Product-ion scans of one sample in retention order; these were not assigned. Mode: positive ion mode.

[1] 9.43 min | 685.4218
115.1105	837
173.1525	1000
175.1277	303
189.1504	244
231.1961	468
233.1821	417
249.1994	234
286.3081	295
289.2353	231
429.2938	247
480.3869	211
650.3697	242
660.4788	239
682.4319	321

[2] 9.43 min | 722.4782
327.0873	139
383.1443	172
439.2062	443
440.2057	163
495.2636	351
496.2707	139
551.3248	394
552.3370	109
607.3885	651
608.3935	161
663.4540	1000
664.4650	299
665.4487	151
685.4220	163

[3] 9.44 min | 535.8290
98.9834	208
172.8620	240
274.8027	326
277.0485	210
281.2976	393
282.2799	750
283.2787	263
299.3082	651
318.7842	203
336.8002	321
361.8015	259
364.7953	192
471.8120	268
489.8036	1000

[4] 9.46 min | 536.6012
271.7978	201
272.7959	245
273.7957	250
274.7989	250
281.2913	387
282.2809	756
290.7963	258
318.7914	269
363.7817	317
381.7965	262
426.7994	194
453.7812	420
487.8129	310
489.8024	1000

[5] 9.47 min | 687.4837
81.0316	350
115.1114	705
117.0919	467
173.1534	1000
175.1401	215
214.1563	281
231.1951	289
233.1721	439
243.1794	371
289.2492	259
347.2791	328
487.3136	204
545.3701	171
685.4379	338

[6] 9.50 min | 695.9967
115.1114	416
117.0926	673
173.1565	1000
176.0861	300
185.1344	260
229.1172	284
231.2005	373
289.2354	314
301.7066	346
345.9663	241
603.4317	284
656.4650	292
679.5734	247
694.0238	525

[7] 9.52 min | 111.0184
88.0018	404
91.0619	96
100.0150	458
106.0144	1000

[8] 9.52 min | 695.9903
115.1120	747
173.1538	813
175.1344	1000
185.1412	511
289.2319	698
330.2483	511
388.2901	648
475.3450	516
488.8534	654
543.3831	643
671.6525	599
687.9979	731
691.0427	560
693.6146	527

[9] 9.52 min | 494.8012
127.1528	706
191.1744	468
289.7880	541
316.7952	468
318.8009	403
318.9396	416
352.7774	472
381.7947	394
453.7889	506
471.8017	450
489.8040	1000
490.8060	428
491.8085	398
494.8080	407

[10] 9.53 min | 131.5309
99.5125	1000
100.0167	315
100.2056	82
101.2970	68
108.5181	336
121.9641	589
131.5323	438

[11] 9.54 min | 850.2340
223.0627	239
267.0043	233
281.0515	286
299.0641	211
341.0143	280
355.0682	1000
356.0696	463
357.0639	205
359.0305	312
371.0999	703
372.1069	170
429.0930	178
445.1162	319
446.1255	208

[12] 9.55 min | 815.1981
169.0504	123
225.0455	259
239.0934	270
249.9752	130
266.9931	335
285.0067	336
299.0632	211
301.0760	156
355.0688	1000
356.0687	531
357.0722	343
415.0327	146
429.0881	198
430.0953	154

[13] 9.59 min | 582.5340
264.2690	382
265.2488	224
265.2728	259
270.2740	179
282.2733	430
300.2810	369
328.0473	239
537.6592	181
546.5179	188
564.5286	825
565.5607	380
579.3689	205
579.6528	1000
580.6597	392

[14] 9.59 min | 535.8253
114.1011	181
273.7939	187
274.7994	302
281.2889	215
282.2771	446
318.7884	581
363.7878	473
381.8067	263
408.7910	233
426.7880	241
471.7842	359
487.8220	250
489.8004	1000
512.8134	294

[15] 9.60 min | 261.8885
114.9542	605
170.1156	580
178.8769	1000
218.0103	802
260.1370	839

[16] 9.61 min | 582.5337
97.1035	119
247.2509	115
253.2683	120
264.2707	728
265.2599	126
282.2858	292
300.2871	585
301.2881	124
318.2949	228
528.4990	119
564.5323	1000
565.5411	317
579.6623	306
580.6652	227

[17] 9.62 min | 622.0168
206.1311	207
206.9712	187
237.1281	210
323.0510	175
463.9040	204
496.0226	181
507.2813	195
529.4968	213
550.5270	359
567.4449	193
583.3231	230
602.5850	187
619.4698	313
622.0260	1000

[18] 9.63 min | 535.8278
274.8022	355
281.2928	342
282.2796	694
283.2886	317
318.7961	1000
319.8170	328
336.8152	413
363.7908	964
408.7922	637
427.7927	374
454.8264	391
471.7924	697
489.8046	669
512.8242	568

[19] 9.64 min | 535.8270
274.7999	621
281.2958	301
282.2755	658
318.7967	929
363.7887	375
381.7954	255
408.7900	347
426.7881	699
454.7880	269
471.7962	715
487.7997	258
489.8107	1000
490.8075	379
512.8298	356

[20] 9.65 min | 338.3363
149.1110	161
178.9613	183
190.9829	176
197.0124	152
257.8263	100
261.1809	204
262.0509	185
277.9794	195
280.0696	190
298.0393	197
303.3122	240
318.8767	138
321.3264	195
338.3351	1000

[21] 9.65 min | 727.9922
115.1140	568
117.0886	275
173.1531	648
174.1609	242
208.0319	253
228.1175	258
273.2086	216
292.7059	223
339.1645	251
519.7131	207
669.4361	210
725.0369	625
725.5153	594
726.0227	1000

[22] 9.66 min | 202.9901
143.9697	574
151.9855	259
156.9876	178
158.1564	211
160.9491	322
161.9709	926
175.0837	485
178.9603	1000
179.9766	582
183.9650	326
198.9666	193

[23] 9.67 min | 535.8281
172.8606	531
201.8718	321
274.8048	377
282.2781	695
316.8003	458
318.7880	589
336.8022	452
363.7886	715
408.7843	346
454.7887	299
469.8093	360
471.7890	478
489.8004	1000
532.4860	338

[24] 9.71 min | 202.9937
87.9693	465
115.9600	71
132.9661	542
133.9742	807
136.9841	497
143.9706	471
160.9483	877
161.9698	562
162.9778	439
178.9571	761
179.9774	709
184.1788	239
188.0672	1000

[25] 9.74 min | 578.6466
156.9936	757
173.1252	948
224.9824	687
283.0690	774
300.2173	809
313.9531	635
326.3746	853
365.1081	722
365.9907	782
488.7414	1000
511.0401	618
539.3918	704
576.3103	896
576.3976	704

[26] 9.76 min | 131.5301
91.0035	271
103.9532	228
109.0202	183
111.0198	1000
115.0693	253
117.9615	208

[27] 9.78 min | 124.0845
123.0916	104
123.1259	15
124.0450	7
124.0872	1000
124.1268	9

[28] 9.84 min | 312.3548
135.9727	989
137.9421	1000
198.0920	745
201.1471	532
228.1214	607
239.0297	511
252.1951	532
270.0294	713
270.9902	756
272.7082	585
289.8639	234
290.2721	362
310.3235	681

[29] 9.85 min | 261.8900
206.1393	627
219.1269	328
219.9882	298
221.8795	1000
235.8959	716
237.9675	850

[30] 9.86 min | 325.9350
116.9737	285
170.9946	265
196.1210	300
215.8891	1000
228.8990	296
243.8839	338
245.8844	319
259.8972	308
261.8897	412
263.8927	427
279.8988	654
284.2948	289
304.9156	289
305.0716	400

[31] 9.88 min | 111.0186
78.9946	377
98.9585	509
101.0096	337
111.0198	1000

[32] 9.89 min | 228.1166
90.9752	724
97.1079	1000
114.9770	466
141.9396	871
145.9534	491
145.9861	836
186.9132	638
186.9802	931
191.0316	655
200.9669	422
201.9776	483
211.1375	388

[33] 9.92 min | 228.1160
115.9649	80
117.9804	159
145.9521	125
161.9652	103
163.9853	15
177.9560	68
180.9664	97
182.0587	68
186.9767	244
200.9708	114
202.1046	99
223.9874	97
228.1190	1000

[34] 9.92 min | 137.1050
91.0570	167
93.9688	66
120.0481	48
120.0830	122
137.1063	1000

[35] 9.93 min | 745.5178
115.1100	1000
173.1561	922
196.8706	409
214.1527	532
215.1594	472
231.1857	465
231.2061	599
242.8591	390
243.1739	562
347.2776	505
371.2477	524
388.2571	528
429.2749	640
527.3671	420

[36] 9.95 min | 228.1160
90.9771	1000
137.9810	110
143.1678	141
145.9289	124
158.9640	640
163.9660	122
187.0004	66
189.1632	60
211.1275	182
212.0955	78

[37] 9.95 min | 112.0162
99.9977	1000
109.1137	155
112.0157	427

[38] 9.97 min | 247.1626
124.0870	1000
125.0912	71
148.0886	33
155.9746	39
162.1289	48
165.1076	48
188.1102	43
197.8693	53
199.9940	40
228.2331	48
229.0692	51
230.1258	42
234.9448	67
247.1641	254

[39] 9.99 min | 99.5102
74.9359	78
78.9984	224
79.9950	69
82.9955	75
86.9409	57
87.0027	222
88.0046	1000
89.0009	304
90.0063	75
90.9496	92
92.9518	83
96.0092	135
97.0100	495
98.0071	133

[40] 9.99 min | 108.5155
78.0033	142
78.0583	49
81.9352	399
82.9940	458
87.0053	1000
97.9522	163
98.0167	1000
98.9063	76

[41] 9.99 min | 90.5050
77.9971	164
83.9946	123
87.0038	1000
88.0036	921
89.0010	395

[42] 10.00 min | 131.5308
90.9032	161
91.0081	225
97.0203	190
97.9992	221
109.0182	69
111.0195	1000
112.0190	148
112.9465	113
113.9632	662
114.9632	163
115.9623	42
121.9671	148
124.9598	146
125.1117	69

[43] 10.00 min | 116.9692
74.9384	1000
93.9601	573
96.9579	527
97.9721	827
107.9769	664
108.9610	728
109.9594	873
111.9657	473
113.9645	264

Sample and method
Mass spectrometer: maXis
Preparation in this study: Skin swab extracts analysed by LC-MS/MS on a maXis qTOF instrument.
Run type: pooled QC
Study: skin swabs
Repository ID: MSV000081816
